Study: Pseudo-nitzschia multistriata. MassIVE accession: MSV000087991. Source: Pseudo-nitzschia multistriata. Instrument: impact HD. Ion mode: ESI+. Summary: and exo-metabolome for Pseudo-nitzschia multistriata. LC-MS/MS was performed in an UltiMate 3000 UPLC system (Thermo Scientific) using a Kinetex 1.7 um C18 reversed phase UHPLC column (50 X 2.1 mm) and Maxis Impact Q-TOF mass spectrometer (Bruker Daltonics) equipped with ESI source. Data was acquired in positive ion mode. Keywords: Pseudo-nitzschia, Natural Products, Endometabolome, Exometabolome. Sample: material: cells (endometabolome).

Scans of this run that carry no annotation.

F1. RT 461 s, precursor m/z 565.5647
M/Z,Height
81.0241,4
99.0015,4
124.0503,10
159.0848,4
167.0738,4
169.0582,4
281.2791,23
282.2601,100
283.2643,30
299.2895,16
300.2956,7
309.3099,20
310.2948,95
311.2981,30
327.3228,20
328.3263,5
563.3794,4
565.5641,6

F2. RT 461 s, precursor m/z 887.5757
M/Z,Height
459.2132,5
473.2260,9
487.2439,4
515.2409,31
516.2438,12
547.2689,7
548.2685,3
575.2639,100
576.2667,35
577.2687,6
593.2704,7
611.2496,11
612.2576,4
869.5628,7
870.5717,3
885.5626,5
887.5742,12

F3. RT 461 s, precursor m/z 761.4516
M/Z,Height
102.0868,4
189.0632,4
285.2258,3
325.2219,13
326.2234,4
535.4294,100
536.4331,31
537.4352,7
551.2502,12
551.3292,5
552.2491,4
761.4470,11

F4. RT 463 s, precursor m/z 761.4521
M/Z,Height
102.0852,3
189.0633,10
248.9835,3
285.2235,4
325.2212,12
535.4314,100
536.4333,29
537.4377,5
551.2466,9
551.3278,3
607.3915,4
761.4505,9

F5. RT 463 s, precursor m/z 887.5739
M/Z,Height
124.0489,4
473.2262,6
515.2404,32
516.2401,13
547.2665,5
549.2547,5
575.2621,100
576.2668,35
577.2756,4
593.2700,8
608.2559,4
609.2718,10
610.2704,4
611.2478,15
612.2455,7
869.5693,5
885.5591,36
887.5685,31

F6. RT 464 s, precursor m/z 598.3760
M/Z,Height
122.0595,14
123.0414,10
123.0791,4
124.0497,100
125.0235,4
125.0520,5
128.0377,3
151.1136,3
153.0575,4
155.0752,3
179.0397,3
193.0537,4
196.1170,4
307.0952,6
309.1469,4
558.0100,5
595.3857,5
596.3833,5

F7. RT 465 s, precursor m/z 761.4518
M/Z,Height
102.0866,5
189.0640,12
285.2233,5
325.2196,19
535.4303,100
536.4337,34
537.4402,6
551.2462,10
761.4517,14

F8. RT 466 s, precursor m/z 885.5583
M/Z,Height
124.0497,2
335.1086,2
515.2379,2
547.2602,1
575.2639,5
576.2682,1
593.2658,1
603.2891,1
604.2792,1
605.2934,1
609.2665,2
825.5368,5
826.5433,2
827.5591,2
828.5530,1
882.4927,1
882.5969,1
885.5597,100

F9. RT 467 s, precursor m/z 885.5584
M/Z,Height
335.1135,1
515.2468,1
575.2651,2
576.2638,1
609.2694,1
825.5381,3
826.5412,2
827.5462,1
885.5595,100

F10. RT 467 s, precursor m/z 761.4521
M/Z,Height
102.0870,4
189.0631,8
248.9868,3
285.2241,5
325.2212,18
495.2621,3
535.4305,100
536.4345,36
537.4362,9
551.2466,10
761.4537,12

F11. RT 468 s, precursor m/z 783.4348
M/Z,Height
118.0844,8
122.0587,67
123.0621,7
124.0499,100
311.2444,8
325.2218,8
495.2605,33
496.2617,9
551.3262,51
552.3245,12
555.2191,25
561.4478,85
562.4504,19
607.3918,41
608.3957,17
663.4574,20
664.4633,13
783.4347,81

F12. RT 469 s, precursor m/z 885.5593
M/Z,Height
459.2122,1
515.2365,1
575.2643,1
825.5359,4
826.5431,2
827.5414,1
885.5588,100

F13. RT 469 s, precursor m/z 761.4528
M/Z,Height
102.0862,4
189.0637,5
230.9725,5
248.9845,4
285.2248,3
325.2208,17
326.2228,4
535.4307,100
536.4320,37
537.4407,6
551.2474,13
551.3256,4
552.2533,3
607.3914,3
663.4624,3
761.4510,13

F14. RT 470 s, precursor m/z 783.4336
M/Z,Height
122.0589,78
123.0613,7
124.0501,100
325.2214,9
351.2386,10
495.2613,30
496.2634,9
551.3267,47
552.3281,15
555.2194,17
556.2271,8
561.4464,81
562.4501,17
607.3903,44
608.3923,15
663.4542,30
664.4614,8
783.4343,78

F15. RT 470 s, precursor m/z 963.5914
M/Z,Height
566.2509,69
567.2525,36
593.2313,11
611.2484,12
621.2335,46
622.0310,18
622.2433,21
625.2614,12
627.2524,15
653.2614,100
654.2635,30
837.5362,9
844.5347,8
890.5692,32
891.5659,19
906.5551,10
931.5603,14
963.6023,12

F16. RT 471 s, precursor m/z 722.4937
M/Z,Height
439.1974,16
440.1985,4
495.2608,90
496.2650,27
497.2646,5
551.3268,100
552.3303,40
553.3334,7
607.3901,94
608.3945,42
609.3984,6
663.4556,47
664.4587,19
665.4626,6
685.4370,7

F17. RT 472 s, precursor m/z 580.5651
M/Z,Height
310.2587,100
311.2614,22
344.3386,8
345.3439,4
562.5534,11
563.5582,5

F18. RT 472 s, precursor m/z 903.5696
M/Z,Height
523.2380,6
529.2145,7
547.2319,12
548.2400,10
565.2355,6
589.2427,5
605.2319,8
606.2451,11
607.2566,58
608.2590,27
609.2668,6
622.0301,20
623.2524,28
624.2551,27
625.2654,100
626.2706,37
627.2683,14
903.5722,41

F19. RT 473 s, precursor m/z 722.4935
M/Z,Height
439.1959,23
440.1978,6
495.2608,99
496.2646,26
497.2674,5
551.3261,100
552.3285,39
553.3291,4
607.3909,85
608.3930,35
609.3981,6
663.4543,47
664.4593,22
665.4618,5
685.4446,8

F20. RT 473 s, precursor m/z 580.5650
M/Z,Height
124.0505,4
310.2588,100
311.2617,23
312.2629,3
344.3396,12
562.5551,16
563.5538,5

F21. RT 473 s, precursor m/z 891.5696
M/Z,Height
423.2121,14
496.2440,7
509.2081,7
568.2649,10
569.2382,29
570.2471,19
571.2508,34
572.2542,19
611.2505,12
612.2575,100
613.2626,86
614.2671,30
847.5817,8
848.5441,8
849.5594,16
888.5757,15
889.5797,14
891.5709,43

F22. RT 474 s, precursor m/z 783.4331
M/Z,Height
122.0587,84
124.0499,100
285.2250,13
325.2192,9
351.2371,9
439.1928,11
495.2605,41
496.2621,16
551.3268,60
552.3255,17
555.2184,37
561.4474,99
562.4503,24
607.3891,47
608.3931,12
663.4535,31
664.4578,9
783.4355,99

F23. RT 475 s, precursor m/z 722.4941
M/Z,Height
439.1941,21
440.1993,5
495.2625,90
496.2647,26
497.2680,3
551.3264,100
552.3301,34
553.3329,9
607.3907,82
608.3939,32
609.3967,8
663.4560,37
664.4586,22
665.4694,5
685.4398,5

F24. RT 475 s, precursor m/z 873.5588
M/Z,Height
535.2317,49
536.2357,17
537.2404,4
594.2454,27
595.2542,100
596.2578,38
597.2630,7
873.5582,61

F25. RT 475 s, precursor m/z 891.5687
M/Z,Height
541.2157,12
568.2652,10
569.2386,11
569.2778,19
570.2495,25
571.2537,27
572.2610,13
611.2534,10
612.2573,86
613.2609,68
614.2756,22
615.2727,8
848.5655,11
849.5527,12
887.5710,31
888.5729,100
889.5789,41
891.5700,32

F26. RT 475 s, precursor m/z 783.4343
M/Z,Height
122.0588,81
124.0494,100
285.2246,10
325.2197,6
351.2387,6
495.2599,33
551.2473,5
551.3243,60
552.3270,11
555.2159,29
556.2189,6
561.4484,91
562.4511,14
607.3893,34
608.3929,9
663.4538,30
664.4548,10
783.4343,84

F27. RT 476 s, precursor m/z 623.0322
M/Z,Height
289.9253,5
290.9113,4
331.9403,10
351.9472,6
353.9417,4
393.9605,17
413.9668,10
415.9626,9
455.9803,13
457.9775,5
475.9878,18
477.9835,32
478.9850,4
540.0028,87
541.0054,10
558.0145,27
559.0167,4
623.0322,100

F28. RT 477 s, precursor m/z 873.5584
M/Z,Height
535.2313,61
536.2352,18
594.2458,28
595.2532,100
596.2557,44
597.2592,6
873.5598,57

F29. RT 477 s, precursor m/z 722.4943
M/Z,Height
439.1949,17
440.1995,4
495.2611,100
496.2642,28
497.2662,5
551.3271,91
552.3302,39
553.3326,6
607.3911,83
608.3954,32
609.3994,5
663.4534,42
664.4586,22
665.4618,4
685.4386,8

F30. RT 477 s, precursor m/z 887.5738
M/Z,Height
122.0580,2
533.2475,4
575.2639,4
576.2716,2
589.2452,2
591.2582,8
592.2606,6
593.2703,6
594.2736,6
608.2600,3
609.2697,11
610.2732,6
613.2549,2
827.5537,8
828.5526,5
829.5658,2
885.5550,4
887.5748,100
